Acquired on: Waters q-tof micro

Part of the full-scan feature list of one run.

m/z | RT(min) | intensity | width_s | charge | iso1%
163.149 | 1.62 | 3.7e3 | 3 | 1 | 13
109.102 | 1.62 | 3.2e3 | 3 | 1 | 9
149.134 | 1.62 | 1.8e3 | 2 | 1 | 16
244.191 | 1.62 | 1.8e3 | 2 | 1 | 18
222.182 | 1.62 | 3.0e3 | 3 | - | -
151.149 | 1.62 | 1.5e3 | 3 | - | -
220.168 | 1.63 | 1.5e3 | 4 | - | -
282.280 | 1.63 | 6.1e3 | 3 | 1 | 24
482.325 | 1.63 | 2.8e3 | 2 | 1 | 26
369.385 | 1.65 | 4.9e3 | 3 | 1 | 36
430.366 | 1.65 | 1.4e3 | 2 | - | -
391.340 | 1.69 | 1.4e3 | 4 | - | -
538.387 | 1.70 | 1.7e3 | 2 | - | -
432.384 | 1.70 | 1.5e3 | 1 | - | -
426.291 | 1.71 | 1.4e3 | 2 | - | -
237.149 | 1.71 | 7.0e3 | 5 | - | -
176.152 | 1.71 | 1.4e3 | 3 | - | -
408.309 | 1.72 | 8.4e3 | 3 | 1 | 23
221.175 | 1.72 | 8.0e3 | 4 | - | -
163.149 | 1.72 | 6.1e3 | 3 | 1 | 16
222.182 | 1.72 | 2.4e3 | 4 | - | -
220.167 | 1.72 | 1.8e3 | 4 | - | -
209.154 | 1.72 | 1.6e3 | 3 | - | -
210.185 | 1.72 | 1.6e3 | 3 | - | -
250.178 | 1.72 | 9.6e3 | 4 | 1 | 18
508.376 | 1.72 | 7.2e3 | 4 | 1 | 25
211.170 | 1.72 | 3.3e3 | 3 | 1 | 18
226.181 | 1.72 | 2.3e3 | 3 | - | -
109.102 | 1.72 | 2.1e3 | 3 | - | -
107.086 | 1.72 | 1.4e3 | 3 | - | -
175.149 | 1.72 | 1.0e4 | 3 | - | -
244.191 | 1.72 | 3.8e3 | 3 | 1 | 15
173.133 | 1.72 | 2.7e3 | 3 | 1 | 17
227.165 | 1.72 | 2.6e3 | 2 | - | -
133.101 | 1.72 | 2.1e3 | 3 | - | -
121.101 | 1.72 | 1.7e3 | 3 | - | -
793.632 | 1.72 | 1.5e3 | 3 | - | -
431.383 | 1.73 | 8.3e3 | 3 | 1 | 32
193.159 | 1.73 | 7.2e3 | 3 | - | -
266.171 | 1.73 | 6.3e3 | 4 | - | -
181.159 | 1.73 | 5.6e3 | 3 | 1 | 18
198.186 | 1.73 | 2.6e3 | 3 | 1 | 20
338.339 | 1.73 | 1.6e3 | 3 | - | -
430.365 | 1.73 | 1.5e3 | 3 | - | -
95.086 | 1.73 | 1.5e3 | 3 | - | -
510.393 | 1.79 | 2.7e3 | 3 | 1 | 27
338.342 | 1.80 | 2.0e3 | 23 | - | -
104.107 | 1.80 | 1.5e3 | 3 | - | -
384.383 | 1.85 | 2.9e3 | 3 | - | -
591.449 | 1.88 | 3.0e3 | 2 | - | -
338.341 | 1.91 | 2.6e3 | 14 | - | -
456.405 | 1.94 | 2.8e3 | 4 | 1 | 28
379.319 | 1.94 | 2.0e3 | 3 | - | -
328.321 | 1.99 | 1.4e3 | 2 | - | -
971.563 | 2.06 | 2.0e3 | 3 | - | -
310.311 | 2.11 | 5.1e3 | 4 | 1 | 23
436.342 | 2.21 | 8.3e3 | 3 | 1 | 36
71.085 | 2.21 | 1.5e3 | 2 | - | -
279.160 | 2.21 | 7.7e3 | 3 | 1 | 19
621.310 | 2.23 | 8.3e3 | 3 | - | -
666.366 | 2.23 | 3.4e3 | 4 | - | -
638.331 | 2.23 | 1.4e3 | 2 | 1 | 33
659.264 | 2.23 | 3.9e3 | 4 | 1 | 39
679.362 | 2.24 | 2.8e3 | 3 | - | -
667.363 | 2.25 | 1.4e3 | 3 | - | -
643.293 | 2.25 | 2.2e3 | 2 | - | -
129.055 | 2.27 | 1.6e3 | 3 | - | -
536.407 | 2.27 | 3.3e3 | 3 | - | -
409.267 | 2.27 | 1.3e3 | 4 | - | -
393.296 | 2.28 | 3.2e3 | 3 | - | -
1028.611 | 2.29 | 1.6e3 | 1 | - | -
1027.590 | 2.30 | 2.5e3 | 3 | - | -
822.576 | 2.33 | 1.4e3 | 1 | - | -
622.440 | 2.33 | 2.0e3 | 3 | 1 | 29
746.535 | 2.35 | 2.5e3 | 3 | 1 | 42
298.309 | 2.39 | 2.1e3 | 3 | 1 | 22
723.536 | 2.39 | 1.4e3 | 3 | - | -
494.362 | 2.40 | 2.2e3 | 2 | - | -
494.358 | 2.40 | 2.5e3 | 2 | 1 | 23
722.534 | 2.41 | 3.6e3 | 3 | - | -
934.640 | 2.45 | 4.4e3 | 3 | 1 | 67
958.575 | 2.45 | 2.1e3 | 3 | - | -
939.590 | 2.45 | 2.0e3 | 2 | 1 | 58
748.550 | 2.46 | 5.4e3 | 5 | 1 | 47
798.566 | 2.48 | 3.1e3 | 3 | 1 | 46
368.426 | 2.50 | 6.0e3 | 3 | 1 | 31
338.342 | 2.50 | 3.0e3 | 27 | - | -
746.538 | 2.50 | 1.4e3 | 3 | 1 | 45
484.436 | 2.51 | 2.2e3 | 3 | - | -
734.537 | 2.53 | 1.8e3 | 4 | - | -
298.311 | 2.53 | 1.5e3 | 3 | - | -
312.326 | 2.54 | 1.4e3 | 3 | 1 | 23
774.566 | 2.58 | 3.3e3 | 4 | - | -
775.566 | 2.59 | 1.6e3 | 5 | 1 | 43
822.483 | 2.62 | 7.5e3 | 3 | 1 | 53
748.551 | 2.65 | 4.0e3 | 3 | 1 | 45
718.543 | 2.69 | 1.6e3 | 3 | 1 | 34
736.549 | 2.69 | 2.6e3 | 3 | 1 | 42
303.305 | 2.70 | 4.8e3 | 3 | 1 | 28
376.300 | 2.70 | 1.5e3 | 4 | - | -
734.535 | 2.70 | 1.5e3 | 2 | - | -
722.536 | 2.74 | 9.3e3 | 3 | 1 | 45
762.573 | 2.74 | 2.3e3 | 2 | 1 | 54
762.565 | 2.75 | 3.1e3 | 4 | 1 | 41
776.580 | 2.81 | 1.5e3 | 7 | - | -
749.553 | 2.82 | 2.6e3 | 6 | - | -
750.563 | 2.84 | 5.6e3 | 3 | 1 | 47
748.549 | 2.87 | 5.7e3 | 10 | 1 | 34
776.574 | 2.89 | 1.8e3 | 6 | - | -
650.476 | 2.91 | 1.0e4 | 3 | 1 | 43
673.524 | 2.93 | 3.0e3 | 2 | 1 | 45
684.498 | 2.93 | 2.2e3 | 3 | 1 | 45
673.531 | 2.94 | 3.5e3 | 3 | - | -
622.486 | 2.94 | 1.4e3 | 2 | 1 | 31
676.492 | 2.96 | 5.8e3 | 4 | 1 | 42
746.534 | 2.96 | 1.8e3 | 2 | - | -
746.532 | 2.98 | 1.5e3 | 2 | 1 | 57
852.553 | 2.99 | 2.6e3 | 3 | 1 | 53
772.545 | 2.99 | 4.0e3 | 3 | 1 | 40
566.457 | 3.00 | 2.0e3 | 3 | - | -
517.345 | 3.00 | 1.7e3 | 3 | - | -
702.506 | 3.04 | 4.4e3 | 7 | - | -
798.563 | 3.05 | 3.4e3 | 3 | 1 | 52
726.506 | 3.06 | 1.9e3 | 5 | - | -
736.547 | 3.06 | 1.5e3 | 2 | 1 | 53
752.520 | 3.06 | 1.4e3 | 3 | - | -
774.563 | 3.07 | 6.0e3 | 4 | 1 | 42
726.512 | 3.09 | 1.5e3 | 1 | - | -
751.566 | 3.10 | 1.8e3 | 3 | - | -
703.508 | 3.11 | 2.4e3 | 5 | - | -
800.577 | 3.11 | 1.4e3 | 7 | - | -
722.535 | 3.11 | 2.4e3 | 3 | 1 | 45
736.527 | 3.11 | 1.8e3 | 3 | 1 | 49
1159.687 | 3.12 | 1.3e3 | 2 | 1 | 80
800.569 | 3.14 | 1.4e3 | 1 | - | -
752.522 | 3.16 | 5.2e3 | 4 | 1 | 44
734.538 | 3.16 | 1.5e3 | 2 | 1 | 47
750.559 | 3.17 | 1.7e3 | 3 | - | -
828.554 | 3.18 | 5.9e3 | 4 | 1 | 53
623.503 | 3.18 | 2.0e3 | 8 | - | -
748.551 | 3.18 | 2.0e3 | 3 | - | -
661.529 | 3.19 | 3.4e3 | 3 | 1 | 50
854.572 | 3.19 | 3.3e3 | 2 | 1 | 47
748.543 | 3.20 | 1.4e3 | 3 | - | -
724.542 | 3.21 | 2.2e3 | 2 | 1 | 57
724.548 | 3.21 | 3.6e3 | 2 | 1 | 34
802.530 | 3.21 | 2.0e3 | 2 | 1 | 57
338.342 | 3.22 | 3.2e3 | 37 | - | -
802.540 | 3.22 | 2.0e3 | 3 | 1 | 56
708.557 | 3.22 | 1.8e3 | 2 | 1 | 43
664.490 | 3.23 | 2.5e3 | 2 | 1 | 43
719.570 | 3.23 | 1.7e3 | 3 | 1 | 49
469.366 | 3.24 | 4.5e3 | 3 | 1 | 43
429.373 | 3.24 | 1.0e4 | 3 | - | -
430.377 | 3.25 | 5.2e3 | 3 | 1 | 26
703.511 | 3.26 | 1.7e3 | 7 | - | -
746.529 | 3.27 | 1.3e3 | 3 | 1 | 61
658.478 | 3.27 | 1.9e3 | 2 | 1 | 47
719.566 | 3.27 | 2.8e3 | 1 | - | -
690.507 | 3.27 | 1.7e3 | 6 | 1 | 56
687.542 | 3.28 | 2.7e3 | 4 | 1 | 45
818.591 | 3.29 | 3.5e3 | 4 | 1 | 55
102.128 | 3.29 | 2.6e3 | 50 | - | -
800.577 | 3.30 | 2.3e3 | 3 | 1 | 50
712.529 | 3.31 | 5.5e3 | 2 | 1 | 41
700.491 | 3.31 | 3.4e3 | 5 | - | -
776.524 | 3.31 | 1.4e3 | 4 | - | -
662.513 | 3.31 | 4.8e3 | 4 | - | -
663.511 | 3.32 | 1.7e3 | 3 | - | -
830.567 | 3.33 | 1.4e3 | 4 | - | -
800.540 | 3.35 | 1.5e3 | 2 | - | -
496.340 | 3.35 | 2.0e3 | 3 | - | -
748.539 | 3.36 | 1.9e3 | 2 | 1 | 34
748.547 | 3.36 | 2.2e3 | 3 | 1 | 28
366.373 | 3.36 | 3.4e3 | 2 | 1 | 26
788.521 | 3.36 | 2.3e3 | 3 | - | -
772.547 | 3.37 | 5.2e3 | 3 | 1 | 59
340.359 | 3.38 | 3.0e3 | 2 | 1 | 21
789.525 | 3.38 | 1.3e3 | 1 | - | -
340.356 | 3.38 | 2.5e3 | 3 | 1 | 25
892.556 | 3.39 | 1.8e3 | 1 | - | -
690.505 | 3.39 | 1.7e3 | 3 | - | -
717.549 | 3.39 | 5.6e3 | 3 | 1 | 49
800.520 | 3.39 | 4.0e3 | 2 | - | -
776.516 | 3.40 | 3.5e3 | 4 | - | -
792.489 | 3.40 | 1.8e3 | 4 | - | -
339.292 | 3.40 | 1.3e3 | 3 | - | -
802.593 | 3.40 | 2.0e3 | 1 | - | -
756.542 | 3.40 | 4.1e3 | 5 | - | -
801.522 | 3.40 | 2.1e3 | 3 | - | -
204.086 | 3.40 | 1.3e3 | 3 | - | -
876.551 | 3.41 | 9.3e3 | 3 | 1 | 61
892.524 | 3.41 | 4.0e3 | 3 | 1 | 56
623.503 | 3.41 | 2.2e3 | 2 | - | -
724.490 | 3.41 | 2.0e3 | 3 | - | -
801.646 | 3.41 | 1.8e3 | 4 | - | -
843.504 | 3.41 | 1.6e3 | 2 | - | -
495.345 | 3.41 | 1.6e3 | 3 | - | -
718.546 | 3.41 | 2.0e3 | 2 | 1 | 37
777.519 | 3.41 | 1.9e3 | 4 | - | -
